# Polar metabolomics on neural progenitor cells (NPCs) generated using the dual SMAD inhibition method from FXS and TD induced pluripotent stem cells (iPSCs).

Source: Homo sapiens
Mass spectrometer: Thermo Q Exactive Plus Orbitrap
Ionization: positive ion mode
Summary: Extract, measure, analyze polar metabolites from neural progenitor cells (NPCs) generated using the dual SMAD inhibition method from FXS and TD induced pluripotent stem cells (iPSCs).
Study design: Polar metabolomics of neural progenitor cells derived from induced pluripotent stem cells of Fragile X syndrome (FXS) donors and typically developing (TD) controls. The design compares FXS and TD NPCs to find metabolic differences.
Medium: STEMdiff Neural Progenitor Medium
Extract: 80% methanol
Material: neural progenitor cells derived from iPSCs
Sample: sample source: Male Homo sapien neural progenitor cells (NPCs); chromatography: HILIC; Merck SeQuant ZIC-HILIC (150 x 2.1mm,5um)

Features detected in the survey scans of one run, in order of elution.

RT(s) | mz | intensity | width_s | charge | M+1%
389 | 347.107 | 1.2e5 | 10 | - | -
389 | 279.093 | 1.1e5 | 20 | - | -
389 | 166.064 | 8.3e4 | 40 | - | -
389 | 126.103 | 8.0e4 | 40 | - | -
390 | 172.133 | 1.8e5 | 51 | - | -
390 | 235.080 | 9.2e4 | 40 | - | -
392 | 194.102 | 1.6e5 | 20 | - | -
392 | 372.198 | 9.8e4 | 10 | - | -
392 | 560.470 | 6.9e4 | 41 | - | -
393 | 319.113 | 5.5e5 | 17 | 1 | 19
393 | 378.133 | 2.3e5 | 17 | - | -
393 | 200.027 | 1.7e5 | 18 | - | -
393 | 163.075 | 1.5e5 | 121 | - | -
393 | 143.081 | 1.2e5 | 50 | - | -
393 | 154.134 | 9.2e4 | 37 | - | -
395 | 228.232 | 2.0e5 | 125 | - | -
395 | 250.201 | 1.6e5 | 13 | - | -
395 | 341.095 | 1.3e5 | 17 | - | -
395 | 145.133 | 1.3e5 | 48 | - | -
395 | 75.056 | 1.3e5 | 40 | - | -
396 | 172.116 | 2.4e5 | 147 | - | -
396 | 220.093 | 2.3e5 | 18 | - | -
396 | 146.165 | 1.6e5 | 30 | - | -
396 | 149.060 | 1.5e5 | 120 | - | -
398 | 194.048 | 2.9e5 | 17 | - | -
398 | 390.148 | 2.1e5 | 11 | - | -
398 | 294.129 | 2.0e5 | 13 | - | -
398 | 220.133 | 1.7e5 | 123 | - | -
398 | 76.040 | 1.2e5 | 21 | - | -
398 | 148.087 | 1.2e5 | 85 | - | -
398 | 79.042 | 8.2e4 | 18 | - | -
399 | 138.053 | 5.4e5 | 13 | - | -
399 | 98.060 | 3.3e5 | 18 | - | -
399 | 297.079 | 3.0e5 | 13 | - | -
399 | 190.107 | 2.6e5 | 113 | - | -
399 | 388.341 | 2.0e5 | 38 | - | -
399 | 384.143 | 1.9e5 | 7 | - | -
400 | 327.158 | 4.8e5 | 17 | - | -
400 | 149.082 | 2.0e5 | 78 | - | -
400 | 434.176 | 1.9e5 | 13 | - | -
400 | 115.767 | 1.2e5 | 17 | - | -
400 | 199.169 | 8.7e4 | 13 | - | -
402 | 144.138 | 1.7e5 | 125 | - | -
402 | 126.055 | 1.4e5 | 68 | - | -
402 | 85.040 | 7.2e4 | 26 | - | -
403 | 337.178 | 2.0e5 | 17 | - | -
403 | 80.050 | 2.0e5 | 16 | - | -
403 | 211.105 | 2.0e5 | 13 | - | -
403 | 398.232 | 1.8e5 | 65 | - | -
403 | 142.948 | 1.7e5 | 60 | - | -
403 | 116.375 | 1.5e5 | 16 | - | -
403 | 75.056 | 1.4e5 | 70 | - | -
403 | 206.067 | 1.3e5 | 17 | - | -
403 | 193.095 | 1.2e5 | 56 | - | -
403 | 219.059 | 1.1e5 | 24 | - | -
403 | 365.105 | 8.8e4 | 16 | - | -
403 | 332.331 | 8.4e4 | 21 | - | -
405 | 241.154 | 4.8e5 | 14 | - | -
405 | 91.055 | 4.1e5 | 9 | - | -
405 | 206.102 | 1.7e5 | 20 | - | -
405 | 203.223 | 1.5e5 | 73 | - | -
405 | 124.041 | 1.5e5 | 9 | - | -
405 | 363.090 | 1.4e5 | 16 | - | -
405 | 183.160 | 1.1e5 | 7 | - | -
405 | 448.290 | 7.8e4 | 40 | - | -
406 | 458.169 | 2.7e5 | 18 | - | -
406 | 95.050 | 2.5e5 | 16 | - | -
406 | 147.113 | 1.6e5 | 67 | - | -
406 | 74.096 | 1.0e5 | 17 | - | -
406 | 190.126 | 1.0e5 | 14 | - | -
406 | 154.134 | 9.4e4 | 27 | - | -
407 | 126.092 | 1.0e5 | 10 | - | -
407 | 101.060 | 8.3e4 | 14 | - | -
409 | 119.049 | 5.6e5 | 14 | - | -
409 | 288.203 | 1.4e5 | 16 | - | -
409 | 286.103 | 1.4e5 | 10 | - | -
409 | 242.019 | 1.1e5 | 9 | - | -
409 | 144.102 | 1.0e5 | 13 | - | -
409 | 188.176 | 9.9e4 | 27 | - | -
409 | 284.295 | 9.5e4 | 17 | - | -
409 | 219.134 | 8.6e4 | 7 | - | -
409 | 186.222 | 7.3e4 | 41 | - | -
409 | 87.100 | 7.0e4 | 41 | - | -
409 | 252.095 | 4.8e4 | 7 | - | -
410 | 248.027 | 2.2e5 | 11 | - | -
410 | 209.139 | 1.5e5 | 17 | - | -
410 | 170.092 | 1.4e5 | 30 | - | -
410 | 417.270 | 1.3e5 | 11 | - | -
410 | 182.072 | 1.1e5 | 9 | - | -
410 | 261.120 | 9.0e4 | 33 | - | -
410 | 150.103 | 7.8e4 | 13 | - | -
410 | 173.165 | 7.4e4 | 54 | - | -
410 | 205.086 | 6.1e4 | 57 | - | -
412 | 146.980 | 3.8e5 | 6 | - | -
412 | 215.154 | 3.2e5 | 7 | - | -
412 | 97.992 | 1.7e5 | 36 | - | -
412 | 284.163 | 1.6e5 | 20 | - | -
412 | 143.118 | 9.6e4 | 10 | - | -
412 | 103.087 | 7.0e4 | 14 | - | -
412 | 252.144 | 6.9e4 | 20 | - | -
412 | 94.066 | 6.4e4 | 17 | - | -
412 | 261.144 | 6.1e4 | 10 | - | -
412 | 141.077 | 5.8e4 | 34 | - | -
412 | 113.060 | 4.5e4 | 16 | - | -
412 | 224.058 | 3.8e4 | 10 | - | -
413 | 137.082 | 2.1e5 | 27 | - | -
413 | 108.056 | 1.1e5 | 67 | - | -
413 | 102.067 | 9.8e4 | 40 | - | -
413 | 285.069 | 8.6e4 | 11 | - | -
413 | 284.035 | 6.7e4 | 7 | - | -
413 | 214.253 | 6.4e4 | 60 | - | -
413 | 135.080 | 5.9e4 | 14 | - | -
413 | 142.061 | 4.9e4 | 11 | - | -
415 | 229.154 | 2.8e5 | 14 | - | -
415 | 141.051 | 1.5e5 | 41 | - | -
415 | 122.006 | 1.2e5 | 30 | - | -
415 | 153.139 | 1.0e5 | 24 | - | -
415 | 96.056 | 6.5e4 | 53 | - | -
415 | 177.113 | 5.6e4 | 10 | - | -
415 | 181.108 | 4.7e4 | 16 | - | -
415 | 210.149 | 4.6e4 | 10 | - | -
415 | 133.105 | 4.1e4 | 9 | - | -
416 | 339.264 | 2.1e5 | 36 | - | -
416 | 255.101 | 1.6e5 | 11 | - | -
416 | 516.426 | 8.4e4 | 61 | - | -
416 | 382.876 | 8.3e4 | 14 | - | -
416 | 134.081 | 8.2e4 | 11 | - | -
416 | 277.082 | 7.6e4 | 13 | - | -
416 | 170.117 | 7.0e4 | 61 | - | -
416 | 105.070 | 5.3e4 | 11 | - | -
416 | 176.143 | 4.6e4 | 11 | - | -
416 | 230.113 | 4.5e4 | 10 | - | -
416 | 245.113 | 4.3e4 | 13 | - | -
417 | 407.269 | 2.4e5 | 41 | 1 | 35
417 | 233.063 | 2.4e5 | 14 | - | -
417 | 218.113 | 1.7e5 | 23 | - | -
417 | 212.164 | 7.2e4 | 63 | - | -
417 | 322.910 | 6.0e4 | 14 | - | -
417 | 185.117 | 5.5e4 | 11 | - | -
419 | 146.110 | 3.1e5 | 21 | - | -
419 | 144.928 | 1.7e5 | 27 | - | -
419 | 428.275 | 8.7e4 | 36 | - | -
419 | 82.014 | 7.7e4 | 34 | - | -
419 | 172.120 | 7.2e4 | 10 | - | -
419 | 234.918 | 6.4e4 | 19 | - | -
419 | 313.175 | 5.5e4 | 13 | - | -
419 | 144.077 | 5.0e4 | 16 | - | -
419 | 179.126 | 3.8e4 | 11 | - | -
420 | 350.101 | 4.6e5 | 10 | 1 | 19
420 | 343.234 | 1.2e5 | 16 | - | -
420 | 186.944 | 9.2e4 | 21 | - | -
420 | 366.132 | 8.8e4 | 11 | - | -
420 | 159.157 | 8.6e4 | 20 | - | -
420 | 82.066 | 8.1e4 | 28 | - | -
420 | 99.067 | 6.0e4 | 50 | - | -
420 | 78.956 | 5.7e4 | 23 | - | -
420 | 178.097 | 5.7e4 | 14 | - | -
420 | 232.118 | 4.4e4 | 10 | - | -
420 | 304.899 | 4.2e4 | 11 | - | -
422 | 146.109 | 3.8e5 | 9 | - | -
422 | 147.123 | 3.3e5 | 7 | - | -
422 | 146.099 | 2.0e5 | 16 | - | -
422 | 149.027 | 2.0e5 | 13 | - | -
422 | 372.083 | 1.8e5 | 10 | - | -
422 | 100.040 | 1.3e5 | 67 | - | -
422 | 169.122 | 4.4e4 | 10 | - | -
423 | 139.018 | 2.9e5 | 93 | - | -
423 | 146.127 | 1.7e5 | 17 | - | -
423 | 146.060 | 1.5e5 | 13 | - | -
423 | 124.041 | 1.5e5 | 30 | - | -
423 | 128.107 | 1.4e5 | 66 | - | -
423 | 166.064 | 1.1e5 | 36 | - | -
423 | 371.112 | 9.6e4 | 13 | - | -
423 | 532.439 | 8.0e4 | 61 | - | -
423 | 146.154 | 6.7e4 | 21 | - | -
423 | 161.114 | 6.5e4 | 9 | - | -
423 | 168.946 | 5.2e4 | 19 | - | -
423 | 200.128 | 4.9e4 | 23 | - | -
423 | 97.065 | 4.6e4 | 11 | - | -
423 | 267.173 | 4.4e4 | 11 | - | -
425 | 163.109 | 1.6e5 | 9 | - | -
425 | 269.099 | 1.4e5 | 48 | - | -
425 | 403.232 | 1.0e5 | 66 | - | -
425 | 120.972 | 9.4e4 | 21 | - | -
425 | 165.068 | 8.4e4 | 31 | - | -
425 | 192.087 | 8.2e4 | 16 | - | -
425 | 155.118 | 7.8e4 | 58 | - | -
425 | 169.097 | 6.7e4 | 36 | - | -
425 | 209.154 | 5.1e4 | 19 | - | -
425 | 218.027 | 4.9e4 | 9 | - | -
426 | 147.115 | 4.9e5 | 16 | - | -
426 | 178.107 | 1.6e5 | 108 | - | -
426 | 154.097 | 1.3e5 | 47 | - | -
426 | 172.169 | 1.2e5 | 66 | - | -
426 | 244.079 | 1.0e5 | 28 | - | -
426 | 356.094 | 9.9e4 | 10 | - | -
426 | 362.211 | 8.8e4 | 27 | - | -
426 | 238.180 | 8.6e4 | 43 | - | -
426 | 396.916 | 8.3e4 | 34 | - | -
426 | 160.133 | 8.3e4 | 11 | - | -
